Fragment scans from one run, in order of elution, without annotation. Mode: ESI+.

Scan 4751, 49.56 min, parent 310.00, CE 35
[177.07,5] [202.00,9] [204.00,19] [209.12,7] [244.06,28] [245.13,7] [246.08,56] [247.05,8] [267.91,54] [281.95,100]

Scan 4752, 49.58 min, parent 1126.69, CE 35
[996.62,7] [997.62,5] [1039.64,4] [1066.88,18] [1067.69,100] [1068.62,72] [1097.59,4] [1107.67,27] [1108.66,21]

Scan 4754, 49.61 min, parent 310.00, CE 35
[176.97,5] [201.97,10] [204.12,19] [209.11,7] [244.07,29] [245.19,8] [246.06,58] [247.14,8] [267.96,55] [282.05,100]

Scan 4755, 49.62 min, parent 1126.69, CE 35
[996.63,6] [997.69,7] [1040.63,4] [1066.68,14] [1067.66,81] [1068.63,100] [1098.64,4] [1107.64,21] [1108.68,30]

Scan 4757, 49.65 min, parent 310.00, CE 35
[202.00,10] [203.95,19] [208.13,5] [209.14,6] [244.06,29] [245.20,7] [246.07,56] [247.09,9] [267.92,54] [282.02,100]

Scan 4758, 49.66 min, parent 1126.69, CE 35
[996.78,6] [997.66,5] [1039.62,3] [1040.65,4] [1066.58,11] [1067.68,100] [1068.63,87] [1097.65,4] [1107.67,24] [1108.66,25]

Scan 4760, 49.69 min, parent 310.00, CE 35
[202.01,9] [203.95,19] [208.06,6] [209.10,6] [244.05,28] [245.19,8] [246.07,56] [247.08,8] [267.90,55] [281.98,100]

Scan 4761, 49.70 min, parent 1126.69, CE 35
[996.63,7] [997.62,5] [1040.63,4] [1066.89,16] [1067.69,93] [1068.64,100] [1097.66,4] [1098.68,4] [1107.64,25] [1108.66,29]

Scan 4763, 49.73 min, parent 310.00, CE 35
[177.04,5] [201.98,9] [203.98,19] [209.09,6] [244.05,27] [245.18,7] [246.08,54] [247.08,9] [267.93,51] [282.01,100]

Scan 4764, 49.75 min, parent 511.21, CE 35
[391.17,100] [392.20,7]

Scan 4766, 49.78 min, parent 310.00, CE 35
[177.00,6] [201.98,9] [204.00,18] [209.10,6] [244.06,28] [245.21,7] [246.07,55] [247.12,8] [267.92,57] [282.01,100]

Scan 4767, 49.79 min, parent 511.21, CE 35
[391.15,100] [392.13,9]

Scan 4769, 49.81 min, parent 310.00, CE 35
[177.02,5] [202.02,10] [204.01,19] [209.08,6] [244.05,29] [245.22,8] [246.07,57] [247.08,8] [267.93,53] [281.98,100]

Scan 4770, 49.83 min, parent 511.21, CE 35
[391.15,100] [392.27,13]

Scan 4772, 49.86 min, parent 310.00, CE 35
[176.98,5] [201.99,9] [203.98,19] [209.08,6] [244.08,27] [245.09,7] [246.06,57] [247.06,8] [267.95,52] [281.98,100]

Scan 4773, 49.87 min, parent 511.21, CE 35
[375.15,3] [391.20,100] [392.29,12] [442.94,6]

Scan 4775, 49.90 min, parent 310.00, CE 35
[176.98,6] [202.03,10] [204.03,19] [209.09,6] [244.05,29] [245.16,9] [246.06,58] [247.11,8] [267.91,54] [281.98,100]

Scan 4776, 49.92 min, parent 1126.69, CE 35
[996.63,7] [997.62,6] [1039.50,4] [1040.72,4] [1067.08,38] [1067.74,93] [1068.64,100] [1097.70,5] [1107.65,30] [1108.66,28]

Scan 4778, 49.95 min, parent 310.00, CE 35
[177.07,6] [202.00,10] [204.06,19] [209.07,6] [244.04,30] [245.20,6] [246.06,57] [247.07,8] [267.91,56] [281.96,100]

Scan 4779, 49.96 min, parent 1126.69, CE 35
[996.64,6] [997.62,6] [1040.65,3] [1066.93,12] [1067.69,69] [1068.66,100] [1098.69,3] [1107.67,16] [1108.67,30]

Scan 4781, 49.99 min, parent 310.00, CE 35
[177.06,6] [202.06,10] [203.97,20] [209.08,7] [244.07,29] [245.07,6] [246.07,57] [247.08,8] [267.93,53] [281.98,100]

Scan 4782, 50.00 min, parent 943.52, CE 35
[455.33,27] [511.31,22] [615.38,11] [779.43,100]

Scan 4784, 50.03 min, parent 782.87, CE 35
[637.52,9] [642.58,11] [651.84,27] [699.44,51] [700.46,14] [708.37,100] [709.00,19] [741.48,15] [759.91,10] [764.91,14]

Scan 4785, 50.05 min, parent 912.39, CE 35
[303.24,19] [490.57,25] [652.56,25] [793.40,29] [822.55,23] [845.54,35] [852.88,75] [853.63,100] [880.61,21] [891.91,46]

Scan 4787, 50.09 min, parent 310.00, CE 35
[177.00,5] [202.03,9] [204.04,19] [209.10,6] [244.08,28] [245.18,8] [246.06,57] [247.03,7] [267.93,51] [282.00,100]

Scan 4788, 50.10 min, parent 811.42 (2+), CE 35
[665.93,7] [666.57,9] [680.15,51] [681.04,8] [722.74,13] [736.68,100] [737.50,12] [788.17,18] [1164.53,15] [1165.56,11]

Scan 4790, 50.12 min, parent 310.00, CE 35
[177.10,6] [202.00,10] [204.00,18] [209.11,6] [244.10,29] [245.30,10] [246.10,56] [247.10,8] [267.91,48] [281.99,100]

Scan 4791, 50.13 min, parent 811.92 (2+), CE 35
[680.23,54] [681.02,54] [723.10,23] [736.77,100] [737.48,99] [788.43,16] [789.05,21] [793.76,13] [1165.55,24] [1166.53,14]

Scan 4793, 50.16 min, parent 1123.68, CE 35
[994.54,8] [1037.66,5] [1065.61,100] [1066.68,4] [1095.63,3] [1105.64,25]

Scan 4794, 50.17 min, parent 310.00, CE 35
[176.97,6] [201.97,9] [203.96,20] [209.09,7] [244.09,30] [245.07,7] [246.08,59] [247.08,9] [267.93,43] [282.00,100]

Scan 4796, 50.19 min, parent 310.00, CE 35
[177.08,6] [202.02,11] [203.95,20] [209.10,6] [244.04,29] [245.29,9] [246.03,60] [247.06,9] [267.91,41] [281.98,100]

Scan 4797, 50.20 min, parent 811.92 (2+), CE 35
[666.23,7] [680.25,25] [681.01,29] [722.83,8] [723.56,8] [737.13,100] [738.00,13] [788.72,19] [1165.58,11] [1166.56,10]

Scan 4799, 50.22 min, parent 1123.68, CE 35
[994.59,7] [1037.65,4] [1065.62,100] [1066.71,3] [1095.64,4] [1105.67,23]

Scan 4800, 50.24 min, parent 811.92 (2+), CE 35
[667.00,14] [680.25,48] [680.98,46] [723.08,22] [736.76,81] [737.50,100] [788.38,13] [789.00,24] [1165.58,18] [1166.57,17]

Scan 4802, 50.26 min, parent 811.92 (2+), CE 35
[666.66,21] [680.30,58] [681.05,44] [722.80,14] [736.77,90] [737.49,100] [788.36,14] [789.00,25] [1165.56,21] [1166.57,15]

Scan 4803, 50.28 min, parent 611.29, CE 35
[195.06,15] [397.31,40] [398.32,76] [399.30,56] [437.22,13] [448.25,36] [449.23,100] [450.22,72] [578.34,15] [579.33,25]

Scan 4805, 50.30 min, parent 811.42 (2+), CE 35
[666.59,8] [680.14,50] [681.04,7] [722.68,13] [736.65,100] [737.45,13] [788.18,19] [793.24,7] [1164.50,16] [1165.56,11]

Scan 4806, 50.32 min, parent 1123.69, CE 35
[994.59,8] [1037.65,4] [1065.59,100] [1066.61,3] [1095.66,4] [1105.61,25]

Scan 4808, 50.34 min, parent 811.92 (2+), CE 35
[666.25,15] [680.28,51] [681.02,31] [723.05,23] [736.80,100] [737.51,62] [788.65,29] [793.72,10] [1165.58,21] [1166.53,11]

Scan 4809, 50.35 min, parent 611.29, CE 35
[195.09,14] [397.24,36] [398.28,78] [399.28,34] [437.21,14] [448.26,37] [449.24,100] [450.24,48] [578.25,23] [579.28,18]

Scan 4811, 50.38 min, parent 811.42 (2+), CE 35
[666.20,14] [680.16,51] [680.97,11] [722.77,13] [736.72,100] [737.45,16] [788.20,15] [789.03,8] [1164.54,11] [1165.56,15]

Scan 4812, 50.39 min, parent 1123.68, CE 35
[994.59,8] [1037.64,4] [1065.64,100] [1066.70,4] [1095.64,4] [1105.67,25]

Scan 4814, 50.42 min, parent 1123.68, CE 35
[994.63,8] [1037.62,4] [1065.60,100] [1066.62,4] [1095.67,4] [1105.67,25]

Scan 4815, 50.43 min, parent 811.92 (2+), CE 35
[666.68,16] [680.23,38] [680.97,44] [723.58,13] [736.76,61] [737.49,100] [788.75,22] [794.07,13] [1165.53,16] [1166.52,15]

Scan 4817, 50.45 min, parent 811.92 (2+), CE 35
[666.28,14] [680.28,53] [681.04,31] [722.83,13] [736.83,100] [737.53,66] [788.62,29] [794.17,13] [1165.55,19] [1166.57,12]

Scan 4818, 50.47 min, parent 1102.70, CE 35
[485.32,25] [486.32,16] [647.29,29] [648.33,22] [665.32,100] [666.38,62] [892.44,11] [1044.48,19] [1083.57,16] [1084.62,35]

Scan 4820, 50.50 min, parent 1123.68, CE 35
[994.59,7] [1037.67,3] [1065.65,100] [1066.62,3] [1095.64,3] [1105.64,23]

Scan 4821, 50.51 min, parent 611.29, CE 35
[195.06,14] [397.26,44] [398.30,86] [399.28,63] [437.18,15] [448.23,33] [449.23,100] [450.22,90] [578.39,17] [579.28,29]

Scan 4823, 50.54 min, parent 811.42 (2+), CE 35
[666.51,12] [679.93,31] [680.57,37] [723.10,14] [736.71,100] [737.48,26] [788.25,18] [1066.52,7] [1164.54,13] [1165.57,14]

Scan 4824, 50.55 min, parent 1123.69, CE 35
[994.62,7] [1037.70,4] [1065.67,100] [1095.65,3] [1105.63,22]

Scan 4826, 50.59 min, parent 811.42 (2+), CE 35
[666.14,21] [680.15,77] [681.03,13] [722.72,18] [736.45,73] [737.06,100] [788.25,29] [793.63,12] [1164.52,21] [1165.56,20]

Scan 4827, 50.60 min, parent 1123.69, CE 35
[994.58,8] [1037.68,4] [1065.62,100] [1066.61,4] [1095.64,3] [1105.62,24]

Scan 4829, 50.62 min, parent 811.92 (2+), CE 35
[666.30,13] [680.28,50] [681.02,27] [722.82,13] [736.78,100] [737.54,60] [788.39,16] [789.06,15] [794.11,12] [1165.57,21]

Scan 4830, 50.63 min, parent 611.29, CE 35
[195.10,14] [366.30,12] [397.24,38] [398.29,79] [399.30,60] [437.21,12] [448.20,34] [449.27,100] [450.26,90] [579.35,33]

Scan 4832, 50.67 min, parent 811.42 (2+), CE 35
[666.51,10] [680.16,50] [681.05,8] [722.79,14] [736.68,100] [737.53,18] [788.56,16] [793.67,8] [1164.59,13] [1165.60,13]

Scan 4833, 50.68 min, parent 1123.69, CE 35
[994.61,7] [1037.62,4] [1065.63,100] [1066.70,4] [1095.66,4] [1105.66,24]

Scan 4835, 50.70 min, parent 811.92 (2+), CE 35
[666.31,12] [667.06,13] [680.23,39] [681.01,54] [723.44,13] [736.89,86] [737.57,100] [789.14,27] [1165.56,18] [1166.51,19]

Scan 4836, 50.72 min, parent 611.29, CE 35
[195.09,12] [397.28,34] [398.28,74] [399.27,24] [437.23,14] [448.25,40] [449.25,100] [450.21,31] [578.29,22] [579.29,12]

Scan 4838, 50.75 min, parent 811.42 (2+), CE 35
[666.16,14] [679.83,22] [680.48,41] [723.07,12] [728.02,6] [736.74,100] [737.53,21] [788.26,19] [1164.52,13] [1165.58,16]

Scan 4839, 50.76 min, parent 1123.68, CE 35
[994.59,7] [1037.65,4] [1065.61,100] [1066.62,3] [1095.64,4] [1105.65,24]

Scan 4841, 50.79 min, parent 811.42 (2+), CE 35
[666.16,14] [680.16,48] [680.97,10] [722.73,14] [736.68,100] [737.50,18] [788.25,18] [794.02,8] [1164.48,13] [1165.54,13]

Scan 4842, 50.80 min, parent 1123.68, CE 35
[994.61,8] [1037.62,4] [1065.60,100] [1066.73,4] [1095.65,4] [1105.69,26]

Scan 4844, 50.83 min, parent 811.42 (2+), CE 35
[666.15,13] [680.15,50] [681.08,9] [723.07,9] [736.65,100] [737.51,14] [788.17,17] [793.61,7] [1164.50,14] [1165.55,10]

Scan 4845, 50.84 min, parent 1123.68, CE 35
[994.65,8] [1037.64,4] [1065.63,100] [1066.60,3] [1095.67,3] [1105.66,24]

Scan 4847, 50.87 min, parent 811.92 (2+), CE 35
[666.26,14] [680.27,51] [681.04,28] [722.81,12] [736.82,100] [737.42,45] [738.03,12] [788.38,16] [789.06,14] [1165.60,19]

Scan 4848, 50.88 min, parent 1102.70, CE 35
[485.29,23] [486.26,21] [647.31,28] [648.37,22] [665.31,100] [666.32,70] [892.42,15] [1044.45,18] [1083.57,14] [1084.65,34]

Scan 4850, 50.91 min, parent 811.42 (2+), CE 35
[666.16,21] [679.86,40] [680.51,53] [722.72,21] [736.40,89] [737.04,100] [788.16,27] [793.62,12] [1164.52,24] [1165.58,17]

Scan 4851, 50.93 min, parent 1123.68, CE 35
[994.59,8] [1037.63,4] [1065.63,100] [1066.70,4] [1095.64,3] [1105.68,22]

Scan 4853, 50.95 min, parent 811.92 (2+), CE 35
[666.27,13] [680.27,52] [681.02,24] [723.24,16] [736.82,100] [737.52,53] [788.35,17] [789.05,11] [802.20,10] [1165.57,19]

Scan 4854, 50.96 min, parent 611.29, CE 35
[195.10,13] [397.29,38] [398.28,81] [399.29,23] [437.23,13] [448.25,41] [449.23,100] [450.23,33] [578.27,25] [579.30,13]

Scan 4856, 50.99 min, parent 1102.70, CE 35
[485.29,22] [486.26,22] [647.29,28] [648.32,24] [665.30,100] [666.38,69] [892.42,12] [1044.54,19] [1083.58,13] [1084.66,43]

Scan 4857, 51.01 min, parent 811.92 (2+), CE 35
[666.28,13] [680.29,49] [681.02,30] [723.10,19] [736.89,100] [737.58,49] [788.65,26] [793.72,10] [1165.56,19] [1166.57,10]

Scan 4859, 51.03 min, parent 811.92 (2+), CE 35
[666.29,11] [680.35,40] [681.10,13] [723.00,13] [736.99,100] [788.42,16] [789.10,7] [802.16,7] [1165.53,15] [1222.58,7]

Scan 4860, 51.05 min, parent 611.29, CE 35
[195.13,13] [397.26,36] [398.29,70] [399.29,47] [437.20,12] [448.24,36] [449.26,100] [450.24,67] [578.24,17] [579.25,24]

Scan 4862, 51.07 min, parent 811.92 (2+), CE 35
[666.29,15] [680.27,53] [681.05,37] [723.09,21] [736.81,100] [737.53,79] [788.38,14] [789.13,21] [793.75,13] [1165.57,21]

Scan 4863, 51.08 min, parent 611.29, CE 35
[195.05,13] [397.31,36] [398.32,74] [399.28,26] [437.24,14] [448.27,44] [449.25,100] [450.23,35] [578.25,22] [579.26,13]

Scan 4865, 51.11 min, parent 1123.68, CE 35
[863.48,3] [994.54,7] [1037.63,4] [1065.64,100] [1066.62,3] [1095.63,3] [1105.64,24]

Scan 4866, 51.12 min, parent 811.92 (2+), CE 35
[666.26,9] [680.29,35] [681.04,17] [723.07,13] [737.03,100] [738.05,8] [788.60,18] [793.76,8] [1165.56,13] [1166.55,7]

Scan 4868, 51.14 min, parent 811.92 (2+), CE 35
[666.27,13] [680.31,53] [681.08,17] [722.86,13] [736.86,100] [737.57,35] [788.39,15] [789.03,11] [793.73,11] [1165.55,19]

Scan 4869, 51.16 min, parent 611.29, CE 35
[195.08,13] [397.26,36] [398.29,82] [399.29,29] [437.23,14] [448.36,52] [449.28,100] [450.25,41] [578.30,22] [579.29,16]

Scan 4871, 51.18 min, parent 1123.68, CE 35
[994.59,7] [1037.65,4] [1065.62,100] [1066.70,4] [1095.63,3] [1105.63,24]

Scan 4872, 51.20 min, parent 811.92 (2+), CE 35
[666.31,13] [680.32,56] [681.08,21] [722.88,14] [736.82,100] [737.54,51] [788.60,27] [793.75,12] [802.21,10] [1165.57,20]

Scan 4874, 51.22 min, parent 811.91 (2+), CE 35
[666.45,11] [680.29,52] [680.93,16] [722.87,14] [736.80,100] [737.52,42] [788.41,18] [789.09,9] [794.07,10] [1165.55,20]

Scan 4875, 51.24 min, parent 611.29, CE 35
[195.10,12] [397.26,34] [398.29,82] [399.28,36] [437.14,14] [448.23,39] [449.23,100] [450.22,51] [578.32,17] [579.30,17]

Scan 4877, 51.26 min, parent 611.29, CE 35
[195.05,13] [397.25,35] [398.27,77] [399.29,28] [437.21,13] [448.23,37] [449.24,100] [450.23,41] [578.29,20] [579.26,14]

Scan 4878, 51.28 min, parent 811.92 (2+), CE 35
[666.27,14] [680.30,52] [681.01,31] [722.81,14] [736.83,100] [737.52,66] [788.37,13] [788.98,18] [1165.55,21] [1166.59,13]

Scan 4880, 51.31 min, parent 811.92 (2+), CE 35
[666.27,14] [680.27,50] [680.93,21] [723.03,20] [736.82,100] [737.52,57] [788.42,15] [789.05,13] [793.75,10] [1165.57,20]

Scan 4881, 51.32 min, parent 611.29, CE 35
[195.05,15] [366.24,13] [397.24,33] [398.25,76] [399.25,59] [448.23,32] [449.24,100] [450.22,90] [578.31,13] [579.27,32]

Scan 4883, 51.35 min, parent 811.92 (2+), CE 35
[666.30,17] [680.30,51] [681.04,35] [723.12,23] [736.83,100] [737.52,72] [788.71,28] [793.61,10] [1165.58,21] [1166.58,12]

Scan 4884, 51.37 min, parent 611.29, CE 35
[195.05,16] [366.27,12] [397.24,38] [398.24,72] [399.27,56] [448.23,35] [449.25,100] [450.22,83] [578.29,15] [579.27,26]

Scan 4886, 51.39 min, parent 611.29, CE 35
[195.12,13] [366.23,11] [397.30,34] [398.31,79] [399.29,18] [437.20,14] [448.28,41] [449.27,100] [450.25,23] [578.25,25]

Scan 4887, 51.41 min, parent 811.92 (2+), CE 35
[666.29,15] [680.29,54] [681.05,34] [722.82,13] [723.55,10] [736.82,100] [737.52,72] [788.68,29] [1165.57,21] [1166.56,11]

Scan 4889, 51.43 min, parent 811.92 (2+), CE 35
[666.30,13] [680.28,46] [681.06,21] [722.88,13] [736.87,100] [737.56,35] [788.61,23] [793.66,10] [1164.53,8] [1165.56,18]

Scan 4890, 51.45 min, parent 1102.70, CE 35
[485.31,27] [486.30,22] [607.33,13] [647.32,29] [648.35,26] [665.27,98] [666.26,100] [892.49,12] [1044.40,30] [1084.60,48]

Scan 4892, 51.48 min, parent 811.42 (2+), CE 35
[666.59,7] [679.86,26] [680.57,26] [723.09,8] [736.73,100] [788.14,17] [793.21,7] [1065.46,7] [1164.55,15] [1165.57,8]

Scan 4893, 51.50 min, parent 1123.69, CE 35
[994.60,8] [1037.64,4] [1065.61,100] [1066.61,4] [1095.66,4] [1105.64,25]

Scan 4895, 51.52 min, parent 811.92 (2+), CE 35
[666.27,12] [680.29,48] [681.06,31] [723.16,17] [736.82,100] [737.55,66] [788.64,27] [793.78,11] [1165.54,20] [1166.56,10]

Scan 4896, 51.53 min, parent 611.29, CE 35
[195.07,14] [397.29,36] [398.29,75] [399.25,29] [437.23,14] [448.27,38] [449.25,100] [450.20,46] [578.19,21] [579.30,16]

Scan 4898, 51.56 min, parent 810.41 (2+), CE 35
[666.03,20] [679.98,79] [722.59,20] [736.38,100] [736.99,44] [787.88,17] [1065.51,13] [1164.52,27] [1165.53,12] [1221.55,12]

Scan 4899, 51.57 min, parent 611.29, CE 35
[195.06,13] [397.27,36] [398.27,77] [399.31,27] [437.20,14] [448.26,40] [449.25,100] [450.23,36] [578.27,23] [579.29,13]

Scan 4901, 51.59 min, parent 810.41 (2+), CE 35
[665.83,11] [680.00,53] [722.34,9] [736.51,100] [788.02,19] [793.15,9] [1065.42,9] [1164.50,19] [1165.54,7] [1221.56,9]

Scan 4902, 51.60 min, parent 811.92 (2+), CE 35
[666.30,15] [680.02,20] [680.63,50] [723.07,17] [736.82,100] [737.51,46] [788.61,24] [793.71,10] [802.21,8] [1165.53,19]

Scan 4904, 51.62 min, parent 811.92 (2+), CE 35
[666.68,15] [680.23,31] [680.99,37] [723.51,15] [736.72,50] [737.45,100] [788.76,26] [794.10,11] [1165.59,16] [1166.60,16]

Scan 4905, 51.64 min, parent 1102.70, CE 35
[485.31,25] [486.24,21] [647.27,30] [648.37,21] [665.32,100] [666.38,66] [892.38,12] [1044.53,18] [1083.52,16] [1084.59,40]

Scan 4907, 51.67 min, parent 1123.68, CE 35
[994.55,8] [1037.60,4] [1065.63,100] [1066.68,4] [1095.61,4] [1105.65,26]

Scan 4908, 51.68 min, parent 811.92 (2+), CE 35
[666.51,23] [680.22,56] [680.96,51] [723.45,15] [736.77,89] [737.50,100] [788.66,29] [1164.53,10] [1165.56,22] [1166.56,16]

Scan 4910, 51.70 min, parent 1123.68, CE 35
[994.59,8] [1037.66,4] [1065.61,100] [1066.62,3] [1095.65,3] [1105.66,24]

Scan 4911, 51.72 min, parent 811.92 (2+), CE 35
[666.27,16] [680.27,57] [681.04,30] [722.85,12] [736.81,100] [737.53,65] [788.36,15] [789.04,16] [793.74,11] [1165.57,23]

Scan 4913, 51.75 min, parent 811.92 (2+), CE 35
[666.34,18] [680.24,54] [681.02,50] [723.57,15] [736.82,100] [737.51,98] [788.73,34] [793.79,12] [1165.59,25] [1166.57,15]

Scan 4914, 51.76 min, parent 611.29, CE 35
[195.04,14] [397.26,33] [398.27,79] [399.28,35] [437.21,13] [448.26,39] [449.25,100] [450.22,50] [578.27,18] [579.23,18]

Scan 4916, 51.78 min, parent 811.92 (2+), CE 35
[666.44,11] [680.45,72] [723.05,19] [736.82,100] [737.53,58] [788.62,28] [794.09,11] [1066.45,9] [1165.50,21] [1166.56,9]

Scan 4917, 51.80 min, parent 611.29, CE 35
[195.05,14] [397.31,41] [398.31,70] [399.35,44] [437.26,11] [448.26,39] [449.26,100] [450.25,61] [578.29,17] [579.28,21]

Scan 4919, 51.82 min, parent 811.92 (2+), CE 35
[666.27,15] [680.29,59] [681.03,40] [722.80,13] [736.83,100] [737.53,86] [788.39,13] [789.05,17] [1165.58,22] [1166.57,15]

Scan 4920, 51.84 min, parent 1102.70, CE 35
[485.30,21] [486.30,17] [647.30,29] [648.32,16] [665.29,100] [666.40,53] [1043.44,11] [1044.45,16] [1083.55,17] [1084.58,29]

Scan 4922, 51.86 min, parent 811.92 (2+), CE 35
[666.61,17] [680.30,52] [681.04,25] [722.89,13] [736.82,100] [737.53,53] [788.60,26] [794.08,11] [802.22,10] [1165.56,19]

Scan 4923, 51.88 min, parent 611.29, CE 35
[195.04,13] [397.22,34] [398.27,73] [399.29,42] [437.22,13] [448.26,42] [449.26,100] [450.24,59] [578.23,20] [579.25,21]

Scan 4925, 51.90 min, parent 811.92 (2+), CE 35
[666.30,15] [680.25,56] [680.97,43] [722.87,17] [736.81,100] [737.55,82] [788.42,16] [789.07,17] [793.72,12] [1165.57,23]

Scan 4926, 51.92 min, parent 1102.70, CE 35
[485.33,23] [486.30,23] [647.27,27] [648.30,25] [665.29,100] [666.39,86] [892.45,14] [1044.45,26] [1083.75,15] [1084.72,46]

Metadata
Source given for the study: Hevea brasiliensis
MS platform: LTQ-FT (Thermo Fisher Scientific)
Sample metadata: isolate: KDRI2022_MSR1_SSP002; tissue: leaf; organism: Hevea brasiliensis
Title: Hevea brasiliensis leaf metabolite analysis
Repository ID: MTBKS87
